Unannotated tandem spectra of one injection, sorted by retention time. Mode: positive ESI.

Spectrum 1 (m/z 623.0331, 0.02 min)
# Mass|abundance
289.943|7
331.954|16
351.964|11
353.952|6
393.971|23
413.975|16
415.970|14
455.987|21
475.995|24
477.988|49
540.007|100
541.005|13
558.016|37
623.031|91

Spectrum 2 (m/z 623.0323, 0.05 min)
# Mass|abundance
331.955|12
351.958|9
353.953|6
393.973|23
413.978|16
415.968|17
455.988|25
457.982|6
475.995|25
477.989|34
540.006|100
541.004|12
558.015|32
623.032|93

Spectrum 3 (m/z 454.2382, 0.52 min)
# Mass|abundance
112.092|15
138.062|11
187.110|100
188.108|13
209.088|17
226.119|17
240.146|54
241.148|13
251.106|11
268.141|84
269.142|17
270.062|10
383.202|19
454.240|75

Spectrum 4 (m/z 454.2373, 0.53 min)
# Mass|abundance
112.093|14
116.077|10
187.107|100
188.111|8
209.090|12
226.123|11
240.100|11
240.146|34
241.148|9
256.084|9
268.139|93
269.146|10
383.209|22
454.238|86

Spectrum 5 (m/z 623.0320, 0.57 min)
# Mass|abundance
331.951|14
351.963|12
353.959|8
393.963|22
413.983|17
415.969|11
455.988|17
475.998|26
477.989|40
540.003|84
541.017|11
558.016|34
559.020|7
623.031|100

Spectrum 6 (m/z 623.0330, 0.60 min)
# Mass|abundance
289.948|6
331.956|14
351.964|7
393.969|19
413.973|13
415.972|19
455.988|19
457.984|6
475.999|33
477.988|39
540.007|100
541.004|9
558.019|30
623.031|73

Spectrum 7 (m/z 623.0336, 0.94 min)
# Mass|abundance
289.948|10
331.952|17
351.960|11
393.967|25
413.977|16
415.975|14
455.986|23
457.985|7
475.996|23
477.990|45
540.007|100
541.007|9
558.015|35
623.033|88

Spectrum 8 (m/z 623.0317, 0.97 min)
# Mass|abundance
287.944|9
331.954|19
351.958|8
393.970|30
413.979|16
415.967|16
455.988|29
475.995|27
477.987|48
478.995|8
540.005|100
541.008|16
558.019|42
623.031|80

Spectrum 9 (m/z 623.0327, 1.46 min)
# Mass|abundance
289.944|10
331.955|13
351.962|10
393.970|26
413.977|13
415.974|20
455.988|18
457.984|8
475.995|30
477.989|44
540.005|100
541.008|11
558.015|38
623.031|87

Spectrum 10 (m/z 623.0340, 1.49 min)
# Mass|abundance
125.994|6
289.944|7
331.950|12
351.961|10
393.969|23
413.978|14
415.973|16
455.990|20
475.992|21
477.991|47
540.007|100
541.010|14
558.018|29
623.033|82

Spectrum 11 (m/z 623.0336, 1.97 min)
# Mass|abundance
290.931|8
291.940|8
331.952|12
351.964|9
393.972|21
413.976|14
415.970|17
455.984|24
475.997|26
477.987|44
540.006|100
541.004|11
558.019|34
623.032|93

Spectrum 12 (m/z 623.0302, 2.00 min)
# Mass|abundance
289.943|8
331.952|14
351.964|10
393.972|25
413.973|18
415.976|13
455.986|20
457.986|9
475.995|21
477.989|32
540.007|100
541.008|13
558.015|31
623.031|85

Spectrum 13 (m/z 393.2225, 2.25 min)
# Mass|abundance
120.085|19
149.028|15
150.093|38
154.090|11
182.114|16
198.117|20
210.114|11
216.123|100
217.125|11
263.172|14
309.180|80
310.182|14
339.201|15
357.195|12

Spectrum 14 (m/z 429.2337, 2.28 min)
# Mass|abundance
130.087|7
150.097|13
157.135|20
186.125|8
187.111|16
197.127|8
213.088|9
215.141|44
218.124|9
229.158|8
245.081|12
245.115|100
246.118|20
343.162|11

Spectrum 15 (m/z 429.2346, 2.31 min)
# Mass|abundance
157.134|20
166.095|7
169.138|12
181.068|7
185.092|13
185.130|7
185.160|8
187.112|17
199.108|8
213.093|7
215.137|53
229.155|14
245.113|100
246.113|21

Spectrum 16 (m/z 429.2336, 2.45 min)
# Mass|abundance
148.064|8
157.135|13
187.114|3
215.143|24
217.125|5
227.111|4
229.159|5
245.114|100
246.123|7

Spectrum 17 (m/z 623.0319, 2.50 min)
# Mass|abundance
289.945|8
331.955|15
351.955|10
393.967|25
413.973|16
415.974|11
455.988|18
457.985|9
475.991|18
477.990|46
540.007|100
541.006|13
558.015|30
623.034|91

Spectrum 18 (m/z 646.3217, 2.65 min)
# Mass|abundance
201.121|16
215.135|8
217.109|9
245.097|36
265.122|18
285.157|13
298.183|31
344.168|8
362.174|100
363.180|18
365.181|7
442.168|8
476.220|10
646.319|9

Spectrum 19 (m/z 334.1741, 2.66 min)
# Mass|abundance
101.075|14
110.104|8
120.086|42
128.106|8
129.104|9
141.106|14
149.066|8
173.128|33
174.128|8
187.147|27
197.132|9
217.134|8
263.137|100
264.142|11

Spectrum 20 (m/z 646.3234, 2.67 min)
# Mass|abundance
201.124|9
212.108|7
215.141|12
245.094|42
246.099|8
265.119|25
285.153|13
298.180|25
362.174|100
363.178|23
364.181|8
368.181|9
442.160|12
646.315|11

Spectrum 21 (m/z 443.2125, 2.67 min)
# Mass|abundance
155.078|13
169.100|13
181.064|32
184.073|15
187.110|77
197.134|17
199.072|32
199.184|100
201.089|62
215.142|30
227.071|41
227.162|12
280.138|17
298.142|16

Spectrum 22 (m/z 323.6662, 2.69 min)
# Mass|abundance
129.104|10
130.053|8
195.077|9
195.117|13
199.111|19
200.109|10
216.117|8
229.152|100
245.095|10
265.129|7
269.127|15
285.157|22
298.175|21
307.139|8

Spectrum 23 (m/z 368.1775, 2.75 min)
# Mass|abundance
120.086|15
136.077|18
142.052|17
147.048|6
153.075|5
154.052|18
157.146|7
209.088|6
211.071|11
237.079|9
255.029|6
255.096|100
256.093|13
340.144|4

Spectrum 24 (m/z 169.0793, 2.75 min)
# Mass|abundance
108.087|1
115.056|10
116.061|3
117.060|1
140.056|3
142.067|4
143.055|2
167.052|1
167.068|1
169.078|100

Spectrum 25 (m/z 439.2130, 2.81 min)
# Mass|abundance
120.083|14
136.078|19
165.059|13
184.059|11
209.097|11
213.139|13
223.063|19
241.042|14
241.080|85
244.103|11
294.149|19
322.138|27
340.147|100
439.212|53

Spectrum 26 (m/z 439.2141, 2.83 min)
# Mass|abundance
120.088|10
195.075|8
212.121|10
223.069|14
230.133|11
241.022|10
241.081|100
242.084|17
294.142|16
322.143|22
340.148|98
341.131|8
341.153|13
439.213|49

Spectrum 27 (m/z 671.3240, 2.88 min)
# Mass|abundance
157.101|6
175.109|4
185.094|13
213.089|4
229.156|100
230.160|12
241.086|4
324.121|5
330.206|3
342.133|3
399.153|4
407.157|5
425.165|12

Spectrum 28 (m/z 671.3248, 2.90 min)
# Mass|abundance
157.100|4
167.083|3
175.112|4
183.152|4
185.094|10
229.156|100
230.158|14
241.081|4
324.120|5
342.124|3
397.167|3
407.154|4
425.168|12

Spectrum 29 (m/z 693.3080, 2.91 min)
# Mass|abundance
120.084|6
235.115|5
340.145|4
352.181|4
409.201|5
453.238|12
454.231|5
483.164|3
536.195|8
580.225|25
581.230|7
649.281|9
650.273|4
693.310|100

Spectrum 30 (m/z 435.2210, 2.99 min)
# Mass|abundance
120.084|6
138.055|5
143.078|3
154.046|3
162.085|4
179.052|4
179.085|9
209.087|4
225.085|28
304.130|3
321.156|10
322.138|100
323.142|22
435.220|43

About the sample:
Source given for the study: animalia
Acquired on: maXis
Preparation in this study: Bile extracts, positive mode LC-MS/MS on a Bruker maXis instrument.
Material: bile
Method: positive mode LC-MS/MS, maXis
Title: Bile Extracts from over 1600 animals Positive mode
